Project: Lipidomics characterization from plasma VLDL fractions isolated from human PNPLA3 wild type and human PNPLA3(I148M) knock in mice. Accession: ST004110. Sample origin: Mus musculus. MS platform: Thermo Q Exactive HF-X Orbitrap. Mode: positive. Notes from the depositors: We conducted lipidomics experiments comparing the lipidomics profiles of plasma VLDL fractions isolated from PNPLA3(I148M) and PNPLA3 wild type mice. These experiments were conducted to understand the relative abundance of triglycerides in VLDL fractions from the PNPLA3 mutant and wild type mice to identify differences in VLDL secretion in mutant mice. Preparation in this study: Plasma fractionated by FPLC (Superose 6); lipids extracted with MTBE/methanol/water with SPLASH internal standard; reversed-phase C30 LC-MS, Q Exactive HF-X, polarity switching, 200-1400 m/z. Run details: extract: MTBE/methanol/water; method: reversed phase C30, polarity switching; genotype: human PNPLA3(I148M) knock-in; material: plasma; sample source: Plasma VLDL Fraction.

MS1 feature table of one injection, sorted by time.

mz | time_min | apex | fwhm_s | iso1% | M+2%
229.1047 | 17.79 | 1.7e5 | 218 | - | -
341.2299 | 17.79 | 1.3e5 | 13 | - | -
235.1915 | 17.79 | 1.3e5 | 47 | - | -
261.2423 | 17.79 | 1.2e5 | 12 | - | -
965.8640 | 17.79 | 1.0e5 | 8 | - | -
251.1253 | 17.79 | 1.0e5 | 15 | - | -
522.5079 | 17.81 | 1.3e5 | 32 | - | -
365.1925 | 17.81 | 1.2e5 | 16 | - | -
369.2611 | 17.81 | 1.1e5 | 10 | - | -
723.5184 | 17.81 | 1.1e5 | 9 | - | -
726.6115 | 17.82 | 1.4e5 | 69 | - | -
546.2856 | 17.84 | 1.5e5 | 41 | - | -
337.1605 | 17.84 | 1.3e5 | 14 | - | -
343.2456 | 17.84 | 1.2e5 | 11 | - | -
366.1394 | 17.84 | 1.2e5 | 37 | - | -
279.1439 | 17.84 | 1.1e5 | 11 | - | -
726.4629 | 17.84 | 1.1e5 | 18 | - | -
211.1440 | 17.84 | 1.1e5 | 11 | - | -
218.1081 | 17.84 | 1.0e5 | 10 | - | -
487.3609 | 17.84 | 1.0e5 | 9 | - | -
585.4769 | 17.84 | 9.8e4 | 8 | - | -
311.2078 | 17.84 | 9.6e4 | 7 | - | -
378.3209 | 17.85 | 1.5e5 | 15 | - | -
406.2933 | 17.85 | 9.6e4 | 5 | - | -
453.3982 | 17.87 | 1.6e5 | 61 | - | -
740.5781 | 17.87 | 1.4e5 | 18 | - | -
770.6907 | 17.87 | 1.3e5 | 32 | - | -
212.1758 | 17.87 | 1.1e5 | 8 | - | -
245.1609 | 17.87 | 1.1e5 | 11 | - | -
506.5133 | 17.88 | 1.1e5 | 7 | - | -
337.1980 | 17.88 | 1.1e5 | 4 | - | -
261.2424 | 17.88 | 1.1e5 | 9 | - | -
261.1961 | 17.88 | 1.0e5 | 7 | - | -
732.5471 | 17.89 | 1.1e5 | 11 | - | -
220.9346 | 17.91 | 1.6e5 | 49 | - | -
240.1899 | 17.91 | 1.3e5 | 28 | - | -
204.1241 | 17.91 | 1.1e5 | 7 | - | -
281.1722 | 17.94 | 1.4e5 | 64 | - | -
1055.9442 | 17.97 | 4.3e5 | 7 | 69 | -
1026.9325 | 17.97 | 1.5e5 | 6 | - | -
242.0348 | 17.97 | 1.2e5 | 13 | - | -
1011.9163 | 17.97 | 1.2e5 | 4 | - | -
373.1832 | 17.97 | 1.1e5 | 18 | - | -
229.1913 | 17.97 | 1.1e5 | 5 | - | -
265.1327 | 17.98 | 1.2e5 | 34 | - | -
240.1530 | 18.00 | 1.2e5 | 22 | - | -
349.2345 | 18.00 | 1.2e5 | 7 | - | -
589.6033 | 18.00 | 1.1e5 | 12 | - | -
337.1604 | 18.01 | 1.4e5 | 30 | - | -
564.5362 | 18.01 | 1.4e5 | 62 | - | -
335.9781 | 18.01 | 1.3e5 | 12 | - | -
392.2878 | 18.01 | 1.2e5 | 29 | - | -
522.5075 | 18.01 | 1.1e5 | 8 | - | -
367.1713 | 18.01 | 1.0e5 | 7 | - | -
255.2179 | 18.03 | 2.3e5 | 470 | - | -
503.4938 | 18.03 | 1.4e5 | 96 | - | -
381.3403 | 18.03 | 1.4e5 | 16 | - | -
757.6938 | 18.03 | 1.2e5 | 12 | - | -
987.8454 | 18.03 | 1.1e5 | 4 | - | -
301.1260 | 18.03 | 1.1e5 | 6 | - | -
244.1405 | 18.04 | 1.7e5 | 314 | - | -
1000.9024 | 18.04 | 1.2e5 | 6 | - | -
251.1253 | 18.06 | 1.3e5 | 8 | - | -
364.3054 | 18.06 | 1.2e5 | 5 | - | -
341.1117 | 18.06 | 1.0e5 | 6 | - | -
265.1772 | 18.06 | 9.8e4 | 6 | - | -
304.1211 | 18.06 | 9.7e4 | 8 | - | -
233.1536 | 18.07 | 1.3e5 | 4 | - | -
222.1348 | 18.07 | 1.0e5 | 4 | - | -
723.5130 | 18.09 | 1.2e5 | 7 | - | -
365.1923 | 18.09 | 1.1e5 | 29 | - | -
230.2479 | 18.10 | 1.8e5 | 117 | - | -
732.5471 | 18.10 | 1.1e5 | 5 | - | -
245.1607 | 18.10 | 9.6e4 | 4 | - | -
214.1802 | 18.12 | 1.4e5 | 57 | - | -
341.2298 | 18.12 | 9.9e4 | 7 | - | -
212.1758 | 18.13 | 1.4e5 | 22 | - | -
228.1456 | 18.13 | 1.3e5 | 16 | - | -
266.1474 | 18.13 | 1.2e5 | 6 | - | -
216.1457 | 18.15 | 1.4e5 | 35 | - | -
281.1597 | 18.15 | 1.2e5 | 36 | - | -
668.6172 | 18.15 | 1.1e5 | 14 | - | -
373.1831 | 18.15 | 1.1e5 | 8 | - | -
370.3315 | 18.15 | 1.1e5 | 10 | - | -
466.3752 | 18.15 | 1.0e5 | 7 | - | -
224.1586 | 18.15 | 1.0e5 | 11 | - | -
714.6886 | 18.16 | 3.3e5 | 5 | 40 | -
563.5335 | 18.16 | 2.9e5 | 122 | - | -
748.5218 | 18.16 | 1.3e5 | 45 | - | -
719.6453 | 18.17 | 4.4e5 | 9 | 39 | -
277.2020 | 18.17 | 1.3e5 | 19 | - | -
432.2383 | 18.17 | 1.1e5 | 4 | - | -
225.1603 | 18.17 | 1.1e5 | 9 | - | -
510.4025 | 18.17 | 1.1e5 | 10 | - | -
241.0696 | 18.19 | 1.4e5 | 81 | - | -
381.3403 | 18.20 | 1.6e5 | 51 | - | -
263.1866 | 18.20 | 1.5e5 | 51 | - | -
301.1262 | 18.20 | 9.6e4 | 8 | - | -
265.1773 | 18.22 | 1.2e5 | 7 | - | -
311.2078 | 18.22 | 9.6e4 | 10 | - | -
409.1979 | 18.23 | 1.3e5 | 27 | - | -
353.1930 | 18.23 | 9.5e4 | 8 | - | -
557.4456 | 18.25 | 1.5e5 | 17 | - | -
414.2698 | 18.25 | 1.4e5 | 92 | - | -
360.3237 | 18.25 | 1.4e5 | 33 | - | -
217.1196 | 18.25 | 1.1e5 | 10 | - | -
225.2073 | 18.25 | 1.0e5 | 7 | - | -
689.6438 | 18.26 | 1.5e5 | 38 | - | -
333.2396 | 18.26 | 1.4e5 | 35 | - | -
220.9346 | 18.26 | 1.2e5 | 20 | - | -
392.2880 | 18.26 | 1.2e5 | 9 | - | -
329.1933 | 18.28 | 2.3e5 | 486 | - | -
740.5790 | 18.28 | 1.2e5 | 13 | - | -
264.1811 | 18.28 | 1.0e5 | 18 | - | -
366.1394 | 18.28 | 1.0e5 | 12 | - | -
295.1512 | 18.28 | 1.0e5 | 8 | - | -
343.1538 | 18.29 | 1.5e5 | 64 | - | -
339.2139 | 18.29 | 1.4e5 | 53 | - | -
245.1608 | 18.29 | 9.8e4 | 6 | - | -
235.1179 | 18.31 | 1.1e5 | 11 | - | -
533.5410 | 18.32 | 4.1e5 | 145 | - | -
309.1671 | 18.32 | 1.2e5 | 19 | - | -
785.6880 | 18.32 | 1.2e5 | 15 | - | -
343.2457 | 18.32 | 1.1e5 | 26 | - | -
280.2575 | 18.32 | 1.1e5 | 7 | - | -
541.4512 | 18.32 | 1.1e5 | 8 | - | -
364.3054 | 18.34 | 1.4e5 | 19 | - | -
270.1559 | 18.34 | 1.2e5 | 17 | - | -
243.1563 | 18.35 | 2.3e5 | 406 | - | -
287.1466 | 18.35 | 1.8e5 | 28 | - | -
335.9782 | 18.35 | 1.2e5 | 10 | - | -
354.2848 | 18.35 | 1.1e5 | 5 | - | -
349.2345 | 18.35 | 1.1e5 | 11 | - | -
228.1169 | 18.35 | 1.1e5 | 16 | - | -
815.7016 | 18.37 | 1.9e5 | 9 | - | -
341.1571 | 18.37 | 1.2e5 | 6 | - | -
425.2872 | 18.38 | 2.3e5 | 370 | - | -
407.3349 | 18.38 | 1.2e5 | 36 | - | -
274.2014 | 18.38 | 1.2e5 | 42 | - | -
801.4952 | 18.38 | 1.1e5 | 11 | - | -
413.3238 | 18.40 | 1.4e5 | 51 | - | -
759.6738 | 18.40 | 1.2e5 | 35 | - | -
320.2559 | 18.40 | 1.2e5 | 13 | - | -
814.7150 | 18.40 | 1.1e5 | 19 | - | -
241.1546 | 18.40 | 1.1e5 | 11 | - | -
220.1057 | 18.40 | 1.1e5 | 7 | - | -
497.4245 | 18.41 | 1.5e5 | 19 | - | -
266.1475 | 18.41 | 1.2e5 | 16 | - | -
220.9346 | 18.41 | 1.2e5 | 9 | - | -
329.1570 | 18.41 | 9.8e4 | 11 | - | -
209.1649 | 18.43 | 1.5e5 | 77 | - | -
228.1457 | 18.43 | 1.3e5 | 33 | - | -
381.1495 | 18.44 | 1.6e5 | 103 | - | -
378.3212 | 18.44 | 1.4e5 | 29 | - | -
214.1802 | 18.44 | 1.4e5 | 28 | - | -
340.3322 | 18.44 | 1.4e5 | 65 | - | -
224.8188 | 18.44 | 1.3e5 | 38 | - | -
277.2021 | 18.44 | 1.3e5 | 25 | - | -
562.5759 | 18.44 | 1.2e5 | 11 | - | -
751.6323 | 18.44 | 1.1e5 | 9 | - | -
219.1449 | 18.46 | 2.3e5 | 375 | - | -
255.1450 | 18.46 | 1.5e5 | 88 | - | -
240.1899 | 18.46 | 1.3e5 | 40 | - | -
286.2376 | 18.46 | 1.3e5 | 10 | - | -
278.1601 | 18.46 | 1.2e5 | 12 | - | -
201.1234 | 18.46 | 1.0e5 | 9 | - | -
297.1670 | 18.47 | 1.7e5 | 335 | - | -
279.1574 | 18.47 | 1.2e5 | 11 | - | -
321.2643 | 18.47 | 1.2e5 | 33 | - | -
1026.9306 | 18.48 | 3.5e5 | 6 | 63 | -
1011.9175 | 18.48 | 2.0e5 | 7 | - | -
203.1503 | 18.48 | 1.3e5 | 47 | - | -
204.1240 | 18.48 | 1.2e5 | 22 | - | -
278.2690 | 18.48 | 1.2e5 | 6 | - | -
263.2230 | 18.48 | 1.0e5 | 17 | - | -
1052.9483 | 18.50 | 2.3e5 | 6 | 68 | -
452.3583 | 18.50 | 2.1e5 | 124 | - | -
665.5994 | 18.50 | 2.1e5 | 186 | - | -
534.5442 | 18.50 | 1.9e5 | 88 | - | -
265.1325 | 18.50 | 1.7e5 | 19 | - | -
224.1502 | 18.50 | 1.6e5 | 362 | - | -
496.3849 | 18.50 | 1.5e5 | 64 | - | -
420.3319 | 18.50 | 1.5e5 | 208 | - | -
392.2880 | 18.50 | 1.3e5 | 10 | - | -
1025.9337 | 18.50 | 1.2e5 | 4 | - | -
212.1758 | 18.50 | 1.2e5 | 18 | - | -
251.1253 | 18.50 | 1.0e5 | 11 | - | -
240.1530 | 18.51 | 1.3e5 | 45 | - | -
510.4032 | 18.53 | 1.3e5 | 22 | - | -
732.5480 | 18.53 | 1.0e5 | 6 | - | -
224.8194 | 18.54 | 1.3e5 | 8 | - | -
261.1962 | 18.54 | 1.3e5 | 14 | - | -
293.1971 | 18.54 | 1.2e5 | 10 | - | -
233.1538 | 18.54 | 1.0e5 | 9 | - | -
294.9389 | 18.56 | 2.0e5 | 250 | - | -
309.1672 | 18.56 | 1.3e5 | 11 | - | -
263.1493 | 18.60 | 1.4e5 | 41 | - | -
243.0195 | 18.60 | 1.1e5 | 12 | - | -
327.2018 | 18.62 | 1.2e5 | 5 | - | -
320.2560 | 18.62 | 1.2e5 | 9 | - | -
667.6626 | 18.62 | 1.1e5 | 7 | - | -
617.6350 | 18.62 | 1.0e5 | 10 | - | -
766.7172 | 18.63 | 1.4e5 | 14 | - | -
305.1573 | 18.63 | 1.3e5 | 24 | - | -
366.1395 | 18.63 | 1.1e5 | 20 | - | -
270.1560 | 18.63 | 1.1e5 | 8 | - | -
210.0985 | 18.63 | 1.0e5 | 6 | - | -
293.2085 | 18.65 | 1.4e5 | 8 | - | -
476.3068 | 18.65 | 1.3e5 | 21 | - | -
814.7151 | 18.65 | 1.2e5 | 10 | - | -
245.1721 | 18.65 | 1.1e5 | 10 | - | -
751.6332 | 18.65 | 1.1e5 | 11 | - | -
668.6185 | 18.65 | 1.0e5 | 10 | - | -
293.1721 | 18.66 | 1.4e5 | 25 | - | -
207.1492 | 18.66 | 1.3e5 | 58 | - | -
281.2335 | 18.66 | 1.3e5 | 11 | - | -
605.5993 | 18.68 | 2.2e5 | 162 | - | -
1017.8934 | 18.68 | 1.7e5 | 4 | - | -
995.9119 | 18.68 | 1.4e5 | 5 | - | -
562.5757 | 18.68 | 1.1e5 | 23 | - | -
1072.9436 | 18.68 | 1.0e5 | 5 | - | -
249.1463 | 18.69 | 1.3e5 | 11 | - | -
801.4947 | 18.69 | 1.2e5 | 7 | - | -
274.2015 | 18.69 | 1.1e5 | 9 | - | -
368.3158 | 18.70 | 1.2e5 | 14 | - | -
218.1080 | 18.70 | 1.1e5 | 29 | - | -
340.3322 | 18.72 | 1.4e5 | 9 | - | -
535.5026 | 18.72 | 1.1e5 | 8 | - | -
267.1930 | 18.73 | 1.5e5 | 48 | - | -
369.2610 | 18.73 | 1.0e5 | 10 | - | -
513.4196 | 18.75 | 1.5e5 | 7 | - | -
429.3189 | 18.75 | 1.4e5 | 25 | - | -
275.1469 | 18.75 | 1.2e5 | 10 | - | -
338.1080 | 18.76 | 1.5e5 | 14 | - | -
265.1324 | 18.78 | 1.6e5 | 9 | - | -
333.2396 | 18.78 | 1.2e5 | 36 | - | -
321.2036 | 18.78 | 1.2e5 | 10 | - | -
517.5096 | 18.78 | 1.0e5 | 7 | - | -
283.0698 | 18.78 | 1.0e5 | 4 | - | -
315.1223 | 18.78 | 1.0e5 | 4 | - | -
212.1394 | 18.81 | 9.7e4 | 10 | - | -
239.0802 | 18.82 | 1.7e5 | 222 | - | -
647.5598 | 18.82 | 1.4e5 | 8 | - | -
378.3213 | 18.82 | 1.3e5 | 29 | - | -
577.5677 | 18.82 | 1.3e5 | 12 | - | -
267.1434 | 18.82 | 1.1e5 | 6 | - | -
217.1198 | 18.82 | 1.1e5 | 6 | - | -
668.6176 | 18.82 | 1.1e5 | 6 | - | -
220.1057 | 18.82 | 1.0e5 | 15 | - | -
557.4462 | 18.82 | 9.7e4 | 6 | - | -
211.1442 | 18.85 | 1.5e5 | 8 | - | -
266.1475 | 18.85 | 1.2e5 | 12 | - | -
592.5674 | 18.85 | 1.1e5 | 21 | - | -
321.2397 | 18.85 | 1.0e5 | 18 | - | -
212.1758 | 18.87 | 1.6e5 | 39 | - | -
420.3319 | 18.87 | 1.4e5 | 29 | - | -
291.2537 | 18.87 | 1.4e5 | 25 | - | -
263.1866 | 18.87 | 1.2e5 | 6 | - | -
661.6617 | 18.87 | 1.1e5 | 11 | - | -
243.1817 | 18.87 | 1.1e5 | 6 | - | -
261.2424 | 18.88 | 1.6e5 | 52 | - | -
225.1602 | 18.88 | 1.1e5 | 5 | - | -
323.1826 | 18.90 | 2.0e5 | 261 | - | -
659.5136 | 18.90 | 1.3e5 | 11 | - | -
301.1260 | 18.90 | 1.1e5 | 13 | - | -
667.6627 | 18.90 | 9.7e4 | 10 | - | -
242.1611 | 18.90 | 9.5e4 | 7 | - | -
814.7150 | 18.91 | 1.3e5 | 14 | - | -
432.2384 | 18.91 | 1.3e5 | 10 | - | -
224.8198 | 18.91 | 1.3e5 | 34 | - | -
235.1181 | 18.91 | 1.2e5 | 12 | - | -
746.6610 | 18.91 | 1.1e5 | 8 | - | -
294.2278 | 18.91 | 1.0e5 | 24 | - | -
295.2128 | 18.92 | 1.6e5 | 161 | - | -
286.2376 | 18.92 | 1.3e5 | 73 | - | -
285.1922 | 18.92 | 1.1e5 | 9 | - | -
497.4247 | 18.94 | 1.2e5 | 27 | - | -
299.2194 | 18.94 | 1.2e5 | 13 | - | -
736.6413 | 18.94 | 1.1e5 | 9 | - | -
430.3643 | 18.95 | 1.1e5 | 15 | - | -
341.1570 | 18.97 | 1.4e5 | 71 | - | -
222.1348 | 18.97 | 1.3e5 | 55 | - | -
760.8638 | 18.97 | 1.2e5 | 4 | - | -
408.3322 | 18.98 | 1.7e5 | 226 | - | -
288.9219 | 18.98 | 1.6e5 | 49 | - | -
265.0035 | 18.98 | 1.4e5 | 78 | - | -
263.1866 | 18.98 | 1.4e5 | 62 | - | -
477.4784 | 18.98 | 1.2e5 | 17 | - | -
217.1197 | 18.98 | 1.2e5 | 15 | - | -
327.2019 | 18.98 | 1.1e5 | 6 | - | -
323.2189 | 19.00 | 1.7e5 | 305 | - | -
275.1466 | 19.00 | 1.3e5 | 12 | - | -
225.2072 | 19.00 | 1.1e5 | 7 | - | -
228.1456 | 19.01 | 1.2e5 | 31 | - | -
256.1908 | 19.01 | 1.2e5 | 4 | - | -
321.2642 | 19.03 | 1.5e5 | 18 | - | -
726.6112 | 19.04 | 2.2e5 | 114 | - | -
283.1874 | 19.04 | 1.7e5 | 90 | - | -
413.3237 | 19.04 | 1.3e5 | 39 | - | -
315.1224 | 19.04 | 1.1e5 | 18 | - | -
343.1538 | 19.06 | 1.2e5 | 35 | - | -
606.6021 | 19.06 | 1.1e5 | 9 | - | -
1071.9401 | 19.06 | 1.0e5 | 17 | - | -
274.2015 | 19.06 | 1.0e5 | 8 | - | -
337.1980 | 19.06 | 1.0e5 | 8 | - | -
476.3066 | 19.06 | 9.7e4 | 7 | - | -
277.0693 | 19.07 | 1.7e5 | 77 | - | -
713.6559 | 19.07 | 1.5e5 | 13 | - | -
801.4949 | 19.07 | 1.5e5 | 15 | - | -
357.1520 | 19.07 | 1.4e5 | 4 | - | -
251.1253 | 19.07 | 1.3e5 | 24 | - | -
343.2457 | 19.07 | 1.3e5 | 69 | - | -
761.6734 | 19.07 | 1.3e5 | 4 | - | -
669.6282 | 19.07 | 1.2e5 | 6 | - | -
211.1440 | 19.07 | 1.1e5 | 11 | - | -
406.3291 | 19.09 | 3.6e5 | 218 | - | -
307.2490 | 19.09 | 1.8e5 | 233 | - | -
331.2092 | 19.09 | 1.6e5 | 177 | - | -
203.1503 | 19.09 | 1.3e5 | 8 | - | -
272.1856 | 19.09 | 1.2e5 | 67 | - | -
475.3939 | 19.09 | 1.0e5 | 9 | - | -
360.3237 | 19.10 | 1.4e5 | 49 | - | -
261.1962 | 19.10 | 1.3e5 | 47 | - | -
740.5782 | 19.11 | 1.5e5 | 7 | - | -
264.1811 | 19.11 | 1.4e5 | 41 | - | -
240.1081 | 19.11 | 1.1e5 | 19 | - | -
406.2931 | 19.11 | 1.1e5 | 18 | - | -
242.1247 | 19.11 | 1.1e5 | 5 | - | -
250.1659 | 19.11 | 9.7e4 | 13 | - | -
381.3406 | 19.13 | 1.5e5 | 7 | - | -
201.1234 | 19.13 | 1.4e5 | 4 | - | -
667.6630 | 19.13 | 1.1e5 | 4 | - | -
212.1951 | 19.13 | 9.4e4 | 10 | - | -
281.1722 | 19.14 | 1.4e5 | 64 | - | -
661.6609 | 19.14 | 1.2e5 | 24 | - | -
248.1868 | 19.14 | 1.2e5 | 63 | - | -
301.1620 | 19.16 | 2.1e5 | 275 | - | -
270.1558 | 19.16 | 1.3e5 | 34 | - | -
659.5137 | 19.17 | 1.6e5 | 13 | - | -
261.2424 | 19.17 | 1.2e5 | 18 | - | -
995.9126 | 19.19 | 2.2e5 | 11 | - | -
997.9219 | 19.19 | 1.4e5 | 4 | - | -
251.2230 | 19.19 | 1.4e5 | 4 | - | -
235.1914 | 19.19 | 1.2e5 | 22 | - | -
875.7562 | 19.19 | 1.1e5 | 11 | - | -
245.1360 | 19.19 | 1.1e5 | 4 | - | -
295.1515 | 19.19 | 1.0e5 | 4 | - | -
1017.8941 | 19.20 | 2.6e5 | 8 | 70 | -
513.4198 | 19.20 | 1.6e5 | 41 | - | -
414.2698 | 19.20 | 1.5e5 | 29 | - | -
373.1832 | 19.20 | 1.4e5 | 22 | - | -
353.2295 | 19.20 | 1.1e5 | 8 | - | -
700.6068 | 19.22 | 3.4e5 | 116 | - | -
496.3849 | 19.22 | 1.5e5 | 42 | - | -
591.5649 | 19.23 | 3.1e5 | 75 | - | -
996.9151 | 19.23 | 1.5e5 | 6 | - | -
267.1436 | 19.23 | 1.2e5 | 31 | - | -
328.2845 | 19.23 | 1.1e5 | 11 | - | -
744.6738 | 19.25 | 1.7e5 | 83 | - | -
209.1648 | 19.25 | 1.3e5 | 20 | - | -
220.1057 | 19.25 | 1.3e5 | 12 | - | -
814.7152 | 19.25 | 1.3e5 | 7 | - | -
338.1079 | 19.25 | 1.2e5 | 11 | - | -
497.4245 | 19.25 | 1.1e5 | 11 | - | -
289.1164 | 19.25 | 1.0e5 | 6 | - | -
309.1670 | 19.26 | 1.0e5 | 8 | - | -
240.1899 | 19.28 | 1.5e5 | 19 | - | -
329.1569 | 19.28 | 1.3e5 | 33 | - | -
211.1440 | 19.28 | 1.0e5 | 5 | - | -
343.1538 | 19.29 | 1.3e5 | 14 | - | -
277.2021 | 19.29 | 1.3e5 | 34 | - | -
801.4945 | 19.31 | 1.2e5 | 9 | - | -
222.1349 | 19.32 | 1.6e5 | 30 | - | -
274.2016 | 19.32 | 1.2e5 | 7 | - | -
406.2931 | 19.33 | 1.4e5 | 22 | - | -
204.1240 | 19.35 | 1.3e5 | 31 | - | -
215.1390 | 19.35 | 1.1e5 | 12 | - | -
279.1440 | 19.37 | 1.2e5 | 14 | - | -
466.3754 | 19.37 | 1.2e5 | 4 | - | -
301.1262 | 19.37 | 1.2e5 | 28 | - | -
285.1922 | 19.37 | 9.9e4 | 5 | - | -
713.6558 | 19.38 | 1.5e5 | 18 | - | -
293.1970 | 19.38 | 1.3e5 | 11 | - | -
561.5722 | 19.40 | 3.1e5 | 131 | - | -
229.1048 | 19.40 | 1.3e5 | 46 | - | -
211.1441 | 19.40 | 1.2e5 | 9 | - | -
275.1467 | 19.40 | 1.2e5 | 12 | - | -
257.1723 | 19.41 | 1.7e5 | 103 | - | -
252.1448 | 19.41 | 1.7e5 | 412 | - | -
265.1326 | 19.41 | 1.5e5 | 38 | - | -
212.1395 | 19.41 | 1.2e5 | 31 | - | -
430.3643 | 19.41 | 1.2e5 | 6 | - | -
497.4245 | 19.41 | 1.2e5 | 16 | - | -
203.1503 | 19.41 | 1.2e5 | 24 | - | -
361.2329 | 19.41 | 9.8e4 | 10 | - | -
215.1254 | 19.42 | 4.7e5 | 456 | - | -
429.3188 | 19.42 | 1.8e5 | 29 | - | -
916.7397 | 19.42 | 1.6e5 | 11 | - | -
240.1531 | 19.42 | 1.5e5 | 42 | - | -
278.1600 | 19.42 | 1.5e5 | 70 | - | -
